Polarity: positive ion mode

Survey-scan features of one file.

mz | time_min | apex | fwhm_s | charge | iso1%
731.666 | 17.11 | 3.0e1 | 9 | - | -
146.984 | 17.11 | 2.7e1 | 21 | - | -
471.307 | 17.11 | 2.4e1 | 8 | - | -
875.628 | 17.11 | 1.6e1 | 6 | - | -
694.449 | 17.12 | 5.9e1 | 3 | 1 | 52
565.513 | 17.12 | 5.5e1 | 7 | - | -
574.492 | 17.12 | 5.5e1 | 5 | - | -
643.550 | 17.12 | 4.9e1 | 25 | - | -
589.503 | 17.12 | 4.7e1 | 8 | - | -
766.486 | 17.12 | 4.1e1 | 4 | - | -
715.641 | 17.12 | 2.9e1 | 5 | - | -
710.426 | 17.12 | 1.4e1 | 4 | - | -
631.547 | 17.12 | 5.6e1 | 4 | - | -
430.893 | 17.12 | 5.2e1 | 6 | - | -
583.562 | 17.12 | 4.6e1 | 9 | - | -
569.548 | 17.12 | 3.3e1 | 5 | - | -
533.448 | 17.12 | 2.9e1 | 9 | - | -
686.144 | 17.12 | 2.3e1 | 6 | - | -
537.888 | 17.12 | 2.0e1 | 4 | - | -
577.499 | 17.13 | 5.7e1 | 10 | - | -
661.586 | 17.13 | 5.2e1 | 8 | - | -
551.498 | 17.13 | 5.1e1 | 6 | - | -
714.620 | 17.13 | 5.1e1 | 13 | - | -
656.570 | 17.13 | 5.0e1 | 5 | - | -
730.640 | 17.13 | 4.8e1 | 4 | - | -
575.484 | 17.13 | 4.7e1 | 6 | - | -
728.650 | 17.13 | 4.7e1 | 16 | - | -
689.617 | 17.13 | 4.5e1 | 11 | - | -
539.502 | 17.13 | 4.3e1 | 5 | - | -
229.134 | 17.13 | 3.3e1 | 10 | - | -
304.970 | 17.13 | 3.3e1 | 5 | - | -
519.430 | 17.13 | 1.8e1 | 7 | - | -
560.481 | 17.14 | 5.0e1 | 6 | - | -
747.469 | 17.14 | 4.7e1 | 7 | - | -
728.633 | 17.14 | 3.6e1 | 6 | 1 | 57
559.465 | 17.14 | 3.0e1 | 4 | - | -
182.193 | 17.14 | 2.7e1 | 4 | - | -
628.538 | 17.15 | 5.7e1 | 3 | - | -
679.644 | 17.15 | 5.7e1 | 4 | - | -
600.502 | 17.15 | 5.0e1 | 7 | - | -
570.550 | 17.15 | 3.9e1 | 6 | - | -
685.156 | 17.15 | 3.0e1 | 9 | - | -
393.280 | 17.15 | 2.5e1 | 5 | - | -
696.612 | 17.16 | 5.7e1 | 3 | - | -
710.627 | 17.16 | 4.4e1 | 6 | - | -
724.622 | 17.16 | 4.3e1 | 4 | - | -
625.492 | 17.16 | 3.2e1 | 6 | - | -
521.450 | 17.16 | 3.2e1 | 5 | - | -
545.450 | 17.16 | 2.4e1 | 4 | - | -
800.698 | 17.16 | 2.2e1 | 5 | - | -
642.544 | 17.17 | 5.4e1 | 6 | - | -
539.490 | 17.17 | 3.8e1 | 6 | - | -
506.444 | 17.17 | 3.0e1 | 5 | - | -
634.829 | 17.17 | 1.6e1 | 5 | - | -
273.161 | 17.17 | 5.8e1 | 19 | - | -
536.475 | 17.17 | 5.4e1 | 8 | - | -
655.545 | 17.17 | 4.6e1 | 7 | - | -
601.507 | 17.17 | 4.5e1 | 4 | - | -
561.472 | 17.17 | 3.9e1 | 6 | - | -
684.167 | 17.17 | 3.2e1 | 7 | - | -
569.439 | 17.17 | 2.5e1 | 4 | - | -
761.649 | 17.17 | 1.8e1 | 5 | - | -
665.602 | 17.18 | 5.5e1 | 5 | - | -
526.495 | 17.18 | 4.8e1 | 8 | - | -
732.675 | 17.18 | 4.8e1 | 7 | - | -
572.483 | 17.18 | 3.6e1 | 5 | - | -
701.631 | 17.18 | 3.3e1 | 4 | - | -
758.683 | 17.18 | 3.0e1 | 4 | - | -
686.591 | 17.19 | 5.6e1 | 5 | - | -
613.513 | 17.19 | 4.8e1 | 12 | - | -
691.648 | 17.19 | 3.5e1 | 5 | - | -
750.688 | 17.19 | 3.4e1 | 4 | - | -
530.802 | 17.19 | 1.8e1 | 3 | - | -
553.511 | 17.20 | 5.0e1 | 14 | - | -
563.496 | 17.20 | 4.8e1 | 11 | - | -
695.608 | 17.20 | 4.2e1 | 3 | - | -
760.675 | 17.20 | 3.6e1 | 6 | - | -
362.914 | 17.20 | 3.4e1 | 7 | - | -
454.411 | 17.20 | 1.3e1 | 7 | - | -
617.533 | 17.21 | 5.8e1 | 11 | - | -
551.493 | 17.21 | 4.1e1 | 5 | - | -
685.582 | 17.21 | 4.1e1 | 7 | - | -
605.853 | 17.21 | 3.8e1 | 5 | - | -
535.466 | 17.21 | 3.6e1 | 12 | - | -
401.915 | 17.21 | 3.5e1 | 13 | - | -
721.671 | 17.21 | 2.7e1 | 5 | - | -
462.820 | 17.21 | 1.5e1 | 4 | - | -
682.597 | 17.22 | 5.8e1 | 4 | - | -
560.473 | 17.22 | 5.5e1 | 4 | - | -
508.460 | 17.22 | 3.6e1 | 4 | - | -
535.458 | 17.22 | 3.3e1 | 5 | - | -
715.632 | 17.22 | 2.9e1 | 5 | - | -
557.440 | 17.22 | 2.2e1 | 6 | - | -
147.934 | 17.22 | 1.5e1 | 10 | - | -
574.489 | 17.23 | 5.8e1 | 5 | - | -
716.647 | 17.23 | 5.0e1 | 4 | - | -
600.502 | 17.23 | 4.8e1 | 8 | - | -
531.357 | 17.23 | 3.9e1 | 6 | - | -
738.645 | 17.23 | 3.3e1 | 4 | - | -
544.451 | 17.23 | 3.1e1 | 13 | - | -
